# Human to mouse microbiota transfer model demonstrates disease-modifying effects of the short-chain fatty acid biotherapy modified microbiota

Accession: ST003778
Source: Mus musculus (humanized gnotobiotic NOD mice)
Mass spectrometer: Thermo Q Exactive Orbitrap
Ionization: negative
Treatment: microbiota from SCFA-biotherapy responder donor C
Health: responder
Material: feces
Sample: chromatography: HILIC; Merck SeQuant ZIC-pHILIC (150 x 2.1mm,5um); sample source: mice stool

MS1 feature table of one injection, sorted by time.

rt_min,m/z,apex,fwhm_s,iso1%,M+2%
13.54,306.106,5.3e5,15,-,-
13.54,276.128,3.7e5,19,-,-
13.54,190.018,2.6e5,23,-,-
13.55,351.039,3.0e5,17,-,-
13.55,405.151,2.3e5,24,-,-
13.55,346.099,2.1e5,16,-,-
13.57,271.130,8.7e5,19,-,-
13.57,418.147,7.1e5,36,-,-
13.57,241.131,3.3e5,21,-,-
13.57,217.018,2.4e5,22,-,-
13.57,264.109,2.1e5,30,-,-
13.57,340.070,2.1e5,18,-,-
13.58,205.035,1.5e6,26,-,-
13.58,251.077,1.2e6,37,-,-
13.58,195.008,4.5e5,15,-,-
13.58,297.107,3.4e5,20,-,-
13.58,242.034,2.8e5,16,-,-
13.58,266.069,2.2e5,28,-,-
13.58,407.157,2.1e5,17,-,-
13.60,362.133,6.4e5,17,21,-
13.60,363.167,5.9e5,18,25,-
13.60,273.146,4.7e5,18,-,-
13.60,274.056,3.4e5,21,-,-
13.60,185.012,2.2e5,10,-,-
13.61,102.056,8.9e5,18,-,-
13.61,324.117,5.1e5,15,-,-
13.63,313.098,9.7e5,53,-,-
13.63,237.124,3.4e5,20,-,-
13.63,456.172,2.9e5,27,-,-
13.63,294.070,2.7e5,24,-,-
13.63,325.116,2.2e5,29,-,-
13.64,209.045,4.7e5,32,-,-
13.64,245.093,3.0e5,15,-,-
13.66,154.018,6.6e5,17,-,-
13.66,184.001,4.4e5,14,-,-
13.68,301.104,1.9e6,29,-,-
13.68,358.055,4.7e5,23,-,-
13.68,294.008,3.5e5,18,-,-
13.69,212.056,1.4e6,40,-,-
13.69,275.089,4.9e5,33,-,-
13.69,250.082,2.1e5,21,-,-
13.71,272.089,1.4e6,31,12,-
13.71,228.037,9.7e5,18,-,-
13.71,174.041,6.6e5,19,-,-
13.71,184.993,6.1e5,12,-,-
13.71,250.045,3.3e5,17,-,-
13.71,219.087,3.1e5,40,-,-
13.72,346.055,2.5e6,15,14,-
13.72,238.083,5.7e5,26,-,-
13.72,152.986,4.0e5,14,-,-
13.75,327.087,2.2e6,21,-,-
13.75,286.105,6.5e5,25,-,-
13.75,182.057,5.7e5,23,-,-
13.75,368.042,3.7e5,39,-,-
13.75,225.060,2.4e5,57,-,-
13.75,191.067,2.3e5,22,-,-
13.77,258.061,2.5e6,32,13,-
13.77,163.040,5.6e5,17,19,-
13.77,130.051,3.7e5,19,-,-
13.77,303.054,2.1e5,23,-,-
13.78,191.020,1.7e6,21,6,-
13.78,148.061,4.2e5,21,-,-
13.80,459.173,3.2e5,22,-,-
13.80,186.052,2.3e5,21,-,-
13.80,327.131,2.3e5,18,-,-
13.81,197.012,2.5e5,20,-,-
13.81,312.121,2.1e5,19,-,-
13.83,239.115,1.4e6,16,12,-
13.83,139.023,9.8e5,32,-,-
13.83,203.104,9.5e5,17,-,-
13.84,224.056,1.9e6,54,-,-
13.84,296.077,8.8e5,21,-,-
13.84,152.035,3.8e5,26,-,-
13.87,176.044,2.4e5,14,-,-
13.89,415.181,5.8e5,25,-,-
13.89,196.062,5.0e5,34,-,-
13.89,343.061,2.8e5,26,-,-
13.91,306.138,5.1e5,17,-,-
13.91,274.082,3.0e5,15,-,-
13.92,145.050,3.1e5,91,-,-
13.92,297.083,2.2e5,19,-,-
13.94,242.114,6.7e5,21,-,-
13.94,206.997,3.2e5,28,-,-
13.94,210.077,2.4e5,33,-,-
13.94,87.045,2.2e5,39,-,-
13.95,270.109,1.6e6,17,11,-
13.95,292.091,2.9e5,13,-,-
13.97,126.530,2.3e5,27,-,-
13.97,310.078,2.3e5,17,-,-
13.98,224.068,1.0e6,17,12,-
13.98,181.072,8.8e5,29,-,-
13.98,371.158,3.9e5,29,-,-
13.98,230.013,3.4e5,22,-,-
14.00,299.136,1.5e6,17,-,-
14.01,223.025,4.3e5,17,-,-
14.01,285.028,2.2e5,18,-,-
14.03,343.125,2.5e5,24,-,-
14.04,335.093,2.1e5,28,-,-
14.07,176.056,5.8e5,33,-,-
14.07,388.184,3.6e5,16,-,-
